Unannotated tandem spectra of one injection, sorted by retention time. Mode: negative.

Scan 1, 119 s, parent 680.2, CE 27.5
x=194.2 y=8
x=221.0 y=19
x=305.1 y=5
x=322.7 y=2
x=341.0 y=7
x=383.1 y=32
x=384.2 y=4
x=407.1 y=16
x=425.2 y=6
x=485.1 y=100
x=486.1 y=11
x=500.1 y=8
x=501.5 y=3
x=521.8 y=2
x=569.3 y=2
x=585.9 y=9
x=620.2 y=3
x=636.1 y=4
x=660.4 y=3
x=662.0 y=3
x=663.1 y=21
x=671.9 y=7

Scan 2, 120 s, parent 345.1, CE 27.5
x=263.1 y=13
x=265.1 y=100
x=266.1 y=8

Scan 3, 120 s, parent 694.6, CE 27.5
x=426.4 y=2
x=552.0 y=3
x=561.0 y=14
x=561.8 y=4
x=574.2 y=7
x=574.9 y=1
x=583.1 y=82
x=584.0 y=10
x=592.0 y=2
x=648.6 y=1
x=654.8 y=3
x=663.6 y=36
x=664.4 y=8
x=670.6 y=19
x=671.5 y=2
x=672.4 y=2
x=673.0 y=2
x=676.3 y=21
x=677.0 y=25
x=679.5 y=2
x=685.4 y=100
x=686.1 y=31

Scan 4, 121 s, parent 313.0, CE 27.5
x=233.1 y=100
x=234.0 y=12
x=267.9 y=3
x=295.0 y=1

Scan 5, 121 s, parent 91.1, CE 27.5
x=59.0 y=5
x=70.9 y=8
x=89.0 y=3
x=91.0 y=100

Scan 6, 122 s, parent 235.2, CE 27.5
x=74.0 y=9
x=160.0 y=100
x=161.0 y=7
x=191.0 y=59
x=192.0 y=4

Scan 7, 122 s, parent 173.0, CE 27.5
x=79.9 y=9
x=93.0 y=28
x=94.1 y=1
x=109.0 y=4
x=128.9 y=1
x=131.2 y=1
x=146.0 y=2
x=154.0 y=2
x=154.9 y=1
x=172.9 y=100

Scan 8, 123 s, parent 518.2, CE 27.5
x=194.1 y=100
x=195.1 y=1

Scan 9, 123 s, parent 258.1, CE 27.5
x=79.9 y=1
x=80.9 y=8
x=131.0 y=1
x=178.0 y=100
x=179.0 y=11
x=194.0 y=1
x=214.1 y=1

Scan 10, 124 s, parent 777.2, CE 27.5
x=258.0 y=100
x=518.2 y=7
x=540.3 y=3

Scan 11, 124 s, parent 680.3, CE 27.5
x=194.1 y=14
x=221.0 y=18
x=321.1 y=1
x=323.0 y=3
x=338.2 y=10
x=339.3 y=2
x=341.0 y=3
x=383.1 y=20
x=397.2 y=1
x=407.2 y=35
x=408.2 y=4
x=409.2 y=4
x=425.0 y=5
x=426.4 y=1
x=445.3 y=1
x=449.1 y=4
x=485.1 y=100
x=486.2 y=13
x=616.7 y=1
x=619.1 y=1
x=634.5 y=1
x=662.1 y=4

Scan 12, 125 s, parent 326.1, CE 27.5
x=101.0 y=2
x=161.1 y=3
x=164.1 y=16
x=206.1 y=2
x=236.0 y=100
x=248.2 y=2
x=266.1 y=6
x=278.0 y=51
x=307.5 y=1
x=308.2 y=3

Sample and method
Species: Rattus norvegicus
Acquired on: Thermo Q Exactive Orbitrap
Material: brain tissue
Method: negative mode, reversed phase C18-PFP
Sample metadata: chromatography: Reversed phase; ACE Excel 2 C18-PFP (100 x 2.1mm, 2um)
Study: Cocaine administration and withdrawal
Repository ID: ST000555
